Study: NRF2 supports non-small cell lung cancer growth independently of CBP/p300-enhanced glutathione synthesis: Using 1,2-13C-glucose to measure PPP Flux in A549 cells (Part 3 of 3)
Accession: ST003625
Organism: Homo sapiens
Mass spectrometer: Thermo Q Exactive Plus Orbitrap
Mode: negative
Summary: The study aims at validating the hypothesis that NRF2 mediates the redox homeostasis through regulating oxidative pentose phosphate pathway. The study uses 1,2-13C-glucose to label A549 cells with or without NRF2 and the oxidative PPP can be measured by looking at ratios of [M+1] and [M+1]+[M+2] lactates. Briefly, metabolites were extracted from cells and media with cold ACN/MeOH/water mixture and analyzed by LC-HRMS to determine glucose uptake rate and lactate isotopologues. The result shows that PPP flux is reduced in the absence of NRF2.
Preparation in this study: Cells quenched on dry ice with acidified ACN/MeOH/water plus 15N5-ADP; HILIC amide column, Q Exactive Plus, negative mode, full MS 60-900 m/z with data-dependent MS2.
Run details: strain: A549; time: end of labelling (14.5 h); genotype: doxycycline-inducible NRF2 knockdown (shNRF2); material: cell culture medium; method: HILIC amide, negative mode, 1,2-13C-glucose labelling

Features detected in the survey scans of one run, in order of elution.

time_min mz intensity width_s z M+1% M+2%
1.25 139.998 8.0e4 2 - - -
1.26 303.013 2.8e5 5 - - -
1.26 549.104 1.2e5 1 - - -
1.26 250.981 1.0e5 5 - - -
1.26 153.030 1.0e5 12 - - -
1.26 229.134 9.9e4 2 - - -
1.26 176.038 8.0e4 2 - - -
1.26 249.025 2.5e5 6 - - -
1.26 278.000 2.1e5 6 - - -
1.26 327.086 1.5e5 4 - - -
1.26 302.055 1.3e5 18 - - -
1.26 328.071 1.1e5 15 - - -
1.26 197.092 1.0e5 6 - - -
1.26 99.019 9.0e4 4 - - -
1.26 134.035 5.3e5 2 - - -
1.26 201.025 2.5e5 7 - - -
1.26 85.028 1.9e5 5 - - -
1.26 232.979 1.6e5 5 - - -
1.26 61.971 1.6e5 5 - - -
1.26 142.040 8.0e4 15 - - -
1.27 129.018 7.4e5 3 - - -
1.27 196.011 1.2e5 2 - - -
1.27 130.991 7.0e5 2 - - -
1.27 123.055 2.9e5 74 - - -
1.28 196.994 2.3e5 14 - - -
1.28 298.060 1.0e5 5 - - -
1.28 119.016 1.0e6 4 - - -
1.28 235.953 1.0e6 37 - - -
1.28 172.957 8.6e5 23 - - -
1.28 131.025 1.8e5 4 - - -
1.28 133.032 1.3e5 3 - - -
1.28 173.957 9.2e4 12 - - -
1.28 125.899 8.8e4 8 - - -
1.28 299.006 7.6e4 8 - - -
1.29 134.035 6.5e5 3 - - -
1.29 202.987 4.9e5 101 - - -
1.29 89.042 1.5e5 3 - - -
1.29 116.971 1.1e5 3 - - -
1.29 95.980 7.8e4 6 - - -
1.29 87.007 5.4e5 4 - - -
1.29 313.931 3.1e5 30 - - -
1.29 132.028 1.9e5 4 - - -
1.29 173.003 1.8e5 6 - - -
1.29 154.946 1.7e5 7 - - -
1.29 121.943 1.0e5 6 - - -
1.29 314.930 8.4e4 6 - - -
1.30 249.096 2.8e5 2 - - -
1.30 130.991 8.6e5 2 - - -
1.30 348.042 8.9e4 8 - - -
1.31 248.846 4.7e5 7 - - -
1.31 116.971 1.1e5 5 - - -
1.31 237.950 8.2e4 6 - - -
1.31 127.000 9.0e5 4 - - -
1.31 292.946 9.2e4 3 - - -
1.31 229.039 9.0e4 10 - - -
1.32 121.028 1.6e6 2 1 7 -
1.32 135.970 1.1e6 3 - - -
1.32 91.029 7.2e5 60 - - -
1.32 119.975 1.9e5 32 - - -
1.32 213.055 1.7e5 10 - - -
1.32 145.050 1.6e5 6 - - -
1.32 256.961 8.4e4 17 - - -
1.33 80.916 1.7e6 1 - - -
1.33 78.918 1.5e6 1 - - -
1.33 142.019 3.2e5 48 - - -
1.33 60.031 1.6e5 5 - - -
1.33 100.003 1.5e5 3 - - -
1.33 157.050 1.5e5 5 - - -
1.34 249.100 5.0e5 5 - - -
1.34 62.003 1.4e5 5 - - -
1.34 94.029 7.8e4 6 - - -
1.34 178.843 1.2e5 4 - - -
1.34 137.035 1.0e5 4 - - -
1.34 142.916 1.0e5 4 - - -
1.34 348.960 9.9e4 3 - - -
1.34 167.851 8.6e4 5 - - -
1.34 215.824 2.0e5 5 - - -
1.35 130.991 9.8e5 3 - - -
1.35 259.731 1.5e5 3 - - -
1.35 392.819 1.1e5 5 - - -
1.35 332.859 1.1e5 3 - - -
1.35 346.962 1.0e5 4 - - -
1.35 163.895 5.2e5 4 - - -
1.35 165.893 4.7e5 5 - - -
1.35 252.884 4.2e5 4 - - -
1.35 211.826 2.3e5 6 - - -
1.35 257.733 1.5e5 4 - - -
1.35 266.741 1.5e5 5 - - -
1.35 301.889 1.1e5 4 - - -
1.35 215.781 1.0e5 5 - - -
1.35 330.861 9.4e4 4 - - -
1.35 303.886 7.8e4 4 - - -
1.36 254.882 3.8e5 4 - - -
1.36 178.814 1.1e5 7 - - -
1.36 222.764 8.4e4 3 - - -
1.36 88.003 7.6e4 6 - - -
1.36 180.812 7.5e4 3 - - -
1.36 176.816 7.1e4 6 - - -
1.36 213.825 3.1e5 6 - - -
1.36 180.841 1.1e5 3 - - -
1.36 140.918 8.7e4 4 - - -
1.36 398.034 8.5e4 4 - - -
1.36 339.327 7.3e4 7 - - -
1.37 119.034 1.7e6 2 - - -
1.37 130.991 8.8e5 1 - - -
1.37 61.988 1.2e5 2 - - -
1.37 261.729 7.7e4 3 - - -
1.37 255.735 7.2e4 4 - - -
1.37 211.786 8.7e4 5 - - -
1.38 268.740 1.6e5 4 - - -
1.38 213.783 1.6e5 5 - - -
1.38 390.821 7.8e4 4 - - -
1.38 248.847 5.4e5 7 - - -
1.38 146.907 1.3e5 4 - - -
1.38 135.970 1.1e6 2 1 3 -
1.38 187.060 1.0e5 3 - - -
1.38 169.849 8.3e4 5 - - -
1.39 169.992 2.4e5 54 - - -
1.39 434.797 1.9e5 6 - - -
1.39 239.201 1.0e5 10 - - -
1.39 116.933 2.4e5 7 - - -
1.39 438.794 1.3e5 7 - - -
1.39 169.876 1.1e5 2 - - -
1.40 135.970 1.2e6 1 - - -
1.40 115.002 2.2e5 7 - - -
1.40 89.023 1.2e5 11 - - -
1.40 227.092 1.1e5 6 - - -
1.40 175.000 7.5e4 4 - - -
1.40 188.971 9.5e4 9 - - -
1.41 436.795 2.6e5 8 - - -
1.41 92.024 1.6e5 27 - - -
1.41 121.029 8.2e5 2 - - -
1.41 228.160 1.5e5 13 - - -
1.42 119.034 1.6e6 1 - - -
1.42 122.024 1.3e5 7 - - -
1.42 157.005 8.2e4 5 - - -
1.42 95.980 9.6e4 6 - - -
1.43 267.233 7.1e4 19 - - -
1.44 72.992 4.4e5 18 - - -
1.44 100.003 2.5e5 17 - - -
1.44 60.019 1.9e5 2 - - -
1.44 117.927 5.6e5 20 - - -
1.44 370.916 9.0e4 3 - - -
1.45 135.970 1.0e6 3 - - -
1.45 130.991 9.2e5 6 - - -
1.46 60.019 2.0e5 2 - - -
1.46 128.045 7.2e4 9 - - -
1.46 97.039 1.4e5 24 - - -
1.46 95.024 2.0e5 20 - - -
1.47 349.251 6.1e5 11 - - -
1.47 249.100 5.2e5 7 - - -
1.47 60.031 1.4e5 4 - - -
1.47 125.899 7.5e4 3 - - -
1.47 119.016 1.0e6 9 - - -
1.47 169.876 2.5e5 3 - - -
1.47 200.023 8.9e4 3 - - -
1.48 135.970 1.0e6 2 - - -
1.48 232.925 1.8e5 16 - - -
1.48 145.086 9.0e4 15 - - -
1.48 190.883 1.3e5 37 - - -
1.48 249.005 7.7e4 3 - - -
1.49 249.013 7.3e4 4 - - -
1.49 229.020 8.0e4 6 - - -
1.50 127.000 9.2e5 7 - - -
1.50 135.970 9.4e5 1 - - -
1.50 379.252 7.8e4 13 - - -
1.50 200.999 7.1e4 13 - - -
1.51 168.998 2.9e5 8 - - -
1.51 61.971 1.3e5 4 - - -
1.51 248.948 1.0e5 18 - - -
1.51 117.927 4.6e5 8 - - -
1.51 169.876 2.2e5 12 - - -
1.51 350.255 1.3e5 6 - - -
1.52 248.846 5.3e5 5 - - -
1.52 155.070 3.4e5 15 - - -
1.52 339.200 8.6e4 4 - - -
1.53 365.267 7.6e4 5 - - -
1.53 138.030 7.7e4 8 - - -
1.54 119.016 1.0e6 2 - - -
1.54 129.091 3.8e5 44 - - -
1.54 192.883 1.4e5 36 - - -
1.54 176.842 8.1e4 13 - - -
1.54 249.100 5.1e5 5 - - -
1.54 137.024 7.6e4 7 - - -
1.55 60.031 1.5e5 5 - - -
1.55 111.080 1.1e5 10 - - -
1.55 249.002 8.2e4 6 - - -
1.57 207.050 3.5e5 6 - - -
1.57 60.019 2.5e5 7 - - -
1.57 185.003 1.2e5 5 - - -
1.57 267.047 2.0e5 14 - - -
1.57 193.035 1.1e5 4 - - -
1.58 147.029 2.4e5 8 - - -
1.58 61.020 8.6e4 2 - - -
1.59 119.016 1.0e6 6 - - -
1.59 209.045 2.8e5 7 1 13 -
1.60 183.006 3.1e5 6 - - -
1.60 157.086 2.7e5 28 - - -
1.60 210.025 1.9e5 6 - - -
1.60 176.038 1.7e5 11 - - -
1.60 111.019 1.3e5 3 - - -
1.60 135.970 1.1e6 6 - - -
1.60 249.103 3.8e5 2 - - -
1.60 117.018 1.5e5 27 - - -
1.60 173.117 1.4e5 9 - - -
1.60 288.909 7.4e4 20 - - -
1.60 175.107 1.8e5 8 - - -
1.61 87.007 8.6e5 1 - - -
1.62 249.097 4.4e5 2 - - -
1.62 109.039 4.4e5 20 - - -
1.62 75.007 4.1e5 10 - - -
1.62 129.018 1.6e5 10 - - -
1.62 177.040 2.8e5 27 - - -
1.62 111.019 1.8e5 4 - - -
1.62 171.985 8.3e4 6 - - -
1.62 257.939 7.9e4 25 - - -
1.63 89.014 9.3e5 2 - - -
1.63 130.991 9.0e5 3 - - -
1.63 240.036 1.9e5 11 - - -
1.63 237.061 1.1e5 9 - - -
1.64 88.011 5.6e5 2 - - -
1.64 248.846 5.4e5 20 - - -
1.64 371.255 2.2e5 12 - - -
1.64 92.024 1.1e5 1 - - -
1.64 89.014 1.3e6 1 - - -
1.64 135.970 1.2e6 5 - - -
1.64 130.991 8.3e5 3 - - -
1.64 369.097 7.4e4 5 - - -
1.65 119.034 1.6e6 1 - - -
1.65 434.251 1.5e5 4 - - -
1.65 172.097 7.3e4 7 - - -
1.66 146.907 1.6e5 8 - - -
1.66 216.027 9.6e4 9 - - -
1.66 89.014 1.5e6 1 - - -
1.66 279.160 2.6e5 8 - - -
1.66 172.021 1.7e5 7 - - -
1.66 92.024 1.5e5 6 - - -
1.66 166.050 8.7e4 5 - - -
1.67 132.037 1.1e6 3 - - -
1.67 214.144 1.7e5 8 - - -
1.67 270.073 2.2e5 6 - - -
1.68 89.014 1.6e6 3 - - -
1.68 248.990 3.1e5 94 - - -
1.68 248.952 1.6e5 15 - - -
1.68 128.034 1.3e5 8 - - -
1.68 249.002 1.1e5 6 - - -
1.68 200.016 7.3e4 6 - - -
1.68 215.023 1.4e6 16 - - -
1.68 174.996 2.1e5 6 - - -
1.68 85.028 2.1e5 11 - - -
1.68 184.084 1.8e5 8 - - -
1.68 267.063 8.7e4 6 - - -
1.69 118.055 1.3e5 16 - - -
1.69 217.020 4.9e5 16 - - -
1.69 143.020 8.1e4 7 - - -
1.69 193.069 8.1e4 8 - - -
1.70 101.023 8.6e5 6 1 13 -
1.70 249.970 7.6e5 134 - - -
1.70 249.101 5.3e5 4 - - -
1.70 248.842 2.2e5 3 - - -
1.70 62.003 1.6e5 2 - - -
1.70 241.108 9.9e4 10 - - -
1.70 203.026 8.5e4 5 - - -
1.70 132.037 1.2e6 3 1 6 -
1.70 305.023 8.0e4 13 - - -
1.71 192.066 6.8e5 9 - - -
1.71 131.034 1.6e5 12 - - -
1.71 125.899 7.4e4 2 - - -
1.71 130.991 8.9e5 2 - - -
1.71 116.933 2.1e5 21 - - -
1.71 173.045 7.8e4 6 - - -
1.71 88.011 9.5e5 5 - - -
1.71 220.060 1.8e5 11 - - -
1.72 113.023 2.8e5 15 - - -
1.72 89.020 1.3e5 16 - - -
1.72 101.060 2.6e5 66 - - -
1.73 86.032 3.1e5 17 - - -
1.73 118.021 2.4e5 16 - - -
1.73 95.980 9.3e4 8 - - -
1.73 157.993 7.3e4 5 - - -
1.74 255.196 7.4e4 22 - - -
1.74 94.979 1.3e6 5 - - -
1.74 60.019 2.1e5 2 - - -
1.74 156.088 7.3e4 12 - - -
1.75 130.991 9.5e5 8 - - -
1.75 383.881 4.6e5 35 - - -
1.75 225.052 2.1e5 16 - - -
1.75 392.846 1.4e5 26 - - -
1.75 179.046 1.2e6 15 - - -
1.75 127.000 9.3e5 10 - - -
1.75 150.048 6.5e5 15 - - -
1.75 249.097 4.5e5 3 - - -
1.75 90.026 3.5e5 16 - - -
1.75 239.068 3.2e5 14 - - -
1.75 255.047 8.4e4 10 - - -
1.76 132.037 1.2e6 5 - - -
1.76 88.011 8.3e5 9 - - -
1.76 72.016 2.3e5 14 - - -
1.76 73.028 5.8e5 15 - - -
1.76 89.023 5.3e5 16 - - -
1.76 230.034 4.9e5 12 - - -
1.76 61.020 1.3e5 1 - - -
1.76 212.033 7.9e4 5 - - -
1.76 135.970 1.1e6 2 - - -
1.76 71.013 3.5e5 17 - - -
1.76 232.031 1.7e5 13 - - -
1.76 184.009 8.7e4 11 - - -
1.76 178.842 7.3e4 6 - - -
1.77 257.054 1.0e6 13 - - -
1.77 305.010 7.2e4 20 - - -
1.77 381.882 5.4e5 35 - - -
1.77 60.001 1.4e5 6 - - -
1.77 116.971 8.9e4 3 - - -
1.78 132.922 1.1e5 24 - - -
1.78 137.009 7.9e4 22 - - -
1.79 60.019 2.5e5 1 - - -
1.79 235.072 8.4e4 7 - - -
1.80 127.000 9.1e5 3 - - -
1.80 337.236 9.4e4 7 - - -
1.80 120.055 7.2e4 8 - - -
1.80 135.970 1.1e6 2 - - -
1.80 169.876 2.6e5 7 - - -
1.80 119.025 1.6e5 12 - - -
1.80 116.971 8.2e4 2 - - -
1.81 112.984 6.6e5 14 - - -
1.81 146.907 1.6e5 8 - - -
1.81 222.052 1.2e5 2 - - -
1.81 262.989 8.6e4 5 - - -
1.81 149.045 8.0e4 5 - - -
1.81 135.970 1.1e6 3 - - -
1.81 262.091 1.6e5 10 - - -
1.82 211.097 1.1e5 8 - - -
1.82 208.072 7.1e4 14 - - -
1.82 339.904 3.0e5 45 - - -
1.82 118.917 8.0e4 14 - - -
1.83 86.023 1.5e5 34 - - -
1.83 62.984 7.9e4 13 - - -
1.83 122.071 7.5e4 3 - - -
1.84 390.847 1.3e5 21 - - -
1.85 354.086 1.1e5 6 - - -
1.85 242.043 5.7e5 23 - - -
1.85 159.102 1.1e5 5 - - -
1.86 178.050 2.2e5 9 - - -
1.86 126.904 1.8e5 7 - - -
1.86 117.927 7.2e5 15 - - -
1.87 249.100 5.3e5 6 - - -
1.87 124.000 2.4e5 23 - - -
1.87 174.104 1.5e5 9 - - -
1.87 62.003 1.4e5 4 - - -
1.87 168.066 1.2e5 9 - - -
1.87 121.028 8.1e5 2 - - -
1.87 169.876 2.1e5 5 - - -
1.87 278.972 9.1e4 6 - - -
1.88 248.994 2.2e5 32 - - -
1.88 223.019 1.4e5 29 - - -
1.88 248.948 1.1e5 23 - - -
1.88 117.927 9.7e5 2 1 7 -
1.88 160.934 2.3e5 4 - - -
1.88 99.044 1.2e5 5 - - -
1.88 248.998 1.1e5 6 - - -
1.89 135.970 1.1e6 6 - - -
1.89 130.991 9.2e5 3 - - -
1.89 158.938 7.9e5 6 - - -
1.89 272.883 2.9e5 6 - - -
1.89 99.924 1.3e5 3 - - -
1.89 201.905 7.3e4 7 - - -
1.89 132.899 7.3e4 3 - - -
1.89 144.922 7.1e4 3 - - -
1.89 119.016 1.0e6 4 - - -
1.89 114.933 4.1e5 6 - - -
1.89 136.891 3.0e5 4 - - -
1.89 118.926 2.9e5 5 - - -
1.89 159.938 1.8e5 2 - - -
1.89 100.932 1.5e5 5 - - -
1.89 148.969 1.2e5 28 - - -
1.89 268.094 7.9e4 15 - - -
1.89 166.983 7.1e4 5 - - -
1.90 134.894 1.1e6 4 - - -
1.90 85.028 2.2e5 8 - - -
1.90 161.913 2.1e5 5 - - -
1.90 158.081 9.7e4 7 - - -
1.90 314.930 8.6e4 8 - - -
1.91 248.846 5.3e5 4 - - -
1.91 261.134 1.3e5 8 - - -
1.91 115.919 8.5e4 5 - - -
1.91 178.841 7.2e4 4 - - -
1.91 257.939 7.3e4 4 - - -
1.92 130.991 9.2e5 2 - - -
1.92 117.927 6.8e5 7 - - -
1.92 223.046 7.7e4 16 - - -
1.92 125.899 7.7e4 2 - - -
1.92 137.023 7.2e4 5 - - -
1.93 114.935 4.6e5 72 - - -
1.94 127.000 1.0e6 2 - - -
1.94 156.990 9.6e5 103 - - -
1.94 266.078 8.0e4 12 - - -
1.94 249.100 5.1e5 4 - - -
1.94 142.974 1.6e5 21 - - -
1.95 62.003 1.3e5 4 - - -
1.96 127.000 9.7e5 2 - - -
